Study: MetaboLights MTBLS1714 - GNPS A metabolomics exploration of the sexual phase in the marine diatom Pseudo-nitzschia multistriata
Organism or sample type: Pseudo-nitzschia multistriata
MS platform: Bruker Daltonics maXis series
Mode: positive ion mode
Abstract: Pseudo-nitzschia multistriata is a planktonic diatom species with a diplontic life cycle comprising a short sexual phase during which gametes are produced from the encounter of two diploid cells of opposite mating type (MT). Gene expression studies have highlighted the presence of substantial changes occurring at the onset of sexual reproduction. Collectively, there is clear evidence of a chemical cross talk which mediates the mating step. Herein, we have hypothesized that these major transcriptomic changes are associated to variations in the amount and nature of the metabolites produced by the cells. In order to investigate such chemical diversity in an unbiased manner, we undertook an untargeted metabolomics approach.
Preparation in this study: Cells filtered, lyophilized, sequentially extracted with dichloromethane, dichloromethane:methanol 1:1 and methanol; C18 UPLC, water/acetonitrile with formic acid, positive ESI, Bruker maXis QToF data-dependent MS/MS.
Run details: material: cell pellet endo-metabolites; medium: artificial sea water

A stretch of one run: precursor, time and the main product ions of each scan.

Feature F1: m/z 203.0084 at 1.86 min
peak_list:
  62.060: 185
  84.081: 239
  102.092: 1000
  203.008: 521

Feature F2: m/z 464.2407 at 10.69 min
peak_list:
  86.096: 148
  98.985: 52
  125.000: 126
  184.074: 1000
  185.077: 48

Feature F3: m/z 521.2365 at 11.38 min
peak_list:
  184.074: 188
  521.235: 1000

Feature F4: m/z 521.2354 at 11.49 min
peak_list:
  184.074: 135
  521.235: 1000

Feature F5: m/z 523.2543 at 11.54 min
peak_list:
  184.073: 41
  521.234: 75
  523.251: 1000

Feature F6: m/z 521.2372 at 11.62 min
peak_list:
  184.073: 51
  521.237: 1000

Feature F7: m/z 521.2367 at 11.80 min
peak_list:
  521.236: 1000

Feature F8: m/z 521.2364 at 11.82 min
peak_list:
  184.074: 53
  359.183: 30
  521.236: 1000

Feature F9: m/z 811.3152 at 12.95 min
peak_list:
  409.162: 726
  410.165: 189
  425.137: 1000
  426.140: 231
  427.138: 89

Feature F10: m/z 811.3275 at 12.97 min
peak_list:
  409.162: 888
  410.165: 222
  411.167: 37
  425.136: 1000
  426.139: 228
  427.136: 88

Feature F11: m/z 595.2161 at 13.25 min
peak_list:
  184.074: 41
  595.216: 1000

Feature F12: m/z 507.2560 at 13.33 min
peak_list:
  86.096: 72
  104.107: 37
  125.000: 82
  184.073: 552
  507.256: 1000

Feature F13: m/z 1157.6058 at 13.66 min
peak_list:
  203.053: 23
  365.105: 32
  507.255: 34
  511.288: 266
  512.292: 82
  670.835: 22
  673.339: 1000
  674.343: 369
  675.344: 66

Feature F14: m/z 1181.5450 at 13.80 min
peak_list:
  409.175: 1000
  410.178: 207
  411.181: 32
  795.361: 140
  796.365: 58

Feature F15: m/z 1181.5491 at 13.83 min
peak_list:
  409.177: 1000
  410.180: 219
  411.182: 29
  795.363: 106
  796.368: 49

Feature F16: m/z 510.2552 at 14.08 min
peak_list:
  86.097: 148
  104.107: 1000
  451.187: 838
  452.189: 192

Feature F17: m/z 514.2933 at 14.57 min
peak_list:
  86.097: 146
  125.000: 105
  146.981: 43
  184.074: 1000
  453.202: 102

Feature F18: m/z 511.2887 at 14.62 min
peak_list:
  86.096: 19
  125.000: 22
  184.074: 196
  453.202: 20
  511.289: 1000

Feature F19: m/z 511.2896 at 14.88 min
peak_list:
  86.096: 31
  104.107: 170
  184.074: 91
  453.201: 94
  511.288: 1000

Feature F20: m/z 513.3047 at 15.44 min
peak_list:
  86.096: 80
  125.000: 86
  184.074: 678
  513.304: 1000

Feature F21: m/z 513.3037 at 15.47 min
peak_list:
  86.096: 26
  125.000: 25
  184.074: 182
  513.304: 1000

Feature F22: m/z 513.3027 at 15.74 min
peak_list:
  86.097: 117
  104.107: 221
  125.000: 83
  184.074: 473
  513.302: 1000

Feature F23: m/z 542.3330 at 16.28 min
peak_list:
  86.097: 147
  125.000: 153
  184.074: 1000
  185.077: 55

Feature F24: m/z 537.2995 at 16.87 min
peak_list:
  81.070: 42
  86.096: 129
  104.107: 1000
  481.231: 674
  537.297: 141

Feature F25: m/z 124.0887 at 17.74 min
peak_list:
  122.097: 290
  124.087: 1000

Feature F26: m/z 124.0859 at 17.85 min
peak_list:
  83.060: 81
  122.097: 251
  124.087: 1000

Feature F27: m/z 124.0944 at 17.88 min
peak_list:
  83.061: 178
  122.096: 1000

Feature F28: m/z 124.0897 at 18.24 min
peak_list:
  83.061: 34
  106.066: 39
  122.096: 275
  124.087: 1000

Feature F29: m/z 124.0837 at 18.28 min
peak_list:
  83.060: 50
  122.097: 237
  124.087: 1000

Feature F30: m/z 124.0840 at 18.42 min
peak_list:
  79.054: 50
  106.065: 54
  122.097: 299
  124.087: 1000

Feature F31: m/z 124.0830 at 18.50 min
peak_list:
  83.060: 168
  122.097: 1000

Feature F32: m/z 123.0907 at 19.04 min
peak_list:
  79.055: 140
  83.061: 119
  123.093: 1000

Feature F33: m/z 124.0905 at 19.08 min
peak_list:
  83.060: 55
  106.066: 48
  122.097: 322
  124.088: 1000

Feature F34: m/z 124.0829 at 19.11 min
peak_list:
  83.060: 159
  122.097: 1000

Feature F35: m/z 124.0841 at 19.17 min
peak_list:
  79.054: 46
  83.060: 63
  106.065: 47
  122.097: 351
  124.087: 1000

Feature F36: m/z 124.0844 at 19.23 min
peak_list:
  83.061: 50
  122.097: 249
  124.087: 1000

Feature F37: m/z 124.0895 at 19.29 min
peak_list:
  82.065: 58
  83.061: 56
  122.097: 287
  124.087: 1000

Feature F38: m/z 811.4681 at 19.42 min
peak_list:
  589.480: 53
  811.461: 1000

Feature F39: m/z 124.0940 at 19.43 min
peak_list:
  83.061: 165
  122.096: 1000

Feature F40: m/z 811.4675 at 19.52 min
peak_list:
  589.480: 46
  811.462: 1000

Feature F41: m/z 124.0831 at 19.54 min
peak_list:
  83.060: 178
  106.065: 96
  122.097: 1000

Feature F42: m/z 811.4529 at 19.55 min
peak_list:
  583.249: 48
  589.480: 50
  811.461: 1000

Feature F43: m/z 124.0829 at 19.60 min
peak_list:
  83.060: 173
  122.096: 1000

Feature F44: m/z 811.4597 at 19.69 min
peak_list:
  329.029: 53
  589.481: 74
  811.460: 1000

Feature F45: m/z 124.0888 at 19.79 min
peak_list:
  83.060: 75
  122.097: 401
  124.087: 1000

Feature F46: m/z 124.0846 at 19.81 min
peak_list:
  82.065: 44
  83.061: 58
  122.097: 310
  124.087: 1000

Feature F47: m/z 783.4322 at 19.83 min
peak_list:
  184.073: 40
  329.027: 43
  555.221: 47
  783.431: 1000

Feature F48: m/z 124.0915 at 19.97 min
peak_list:
  77.039: 114
  122.097: 1000

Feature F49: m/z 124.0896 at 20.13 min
peak_list:
  79.054: 28
  83.060: 65
  122.097: 322
  124.087: 1000

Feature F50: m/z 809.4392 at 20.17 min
peak_list:
  329.027: 53
  809.444: 1000

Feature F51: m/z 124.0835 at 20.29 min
peak_list:
  79.054: 29
  83.060: 38
  106.065: 37
  122.096: 303
  124.087: 1000
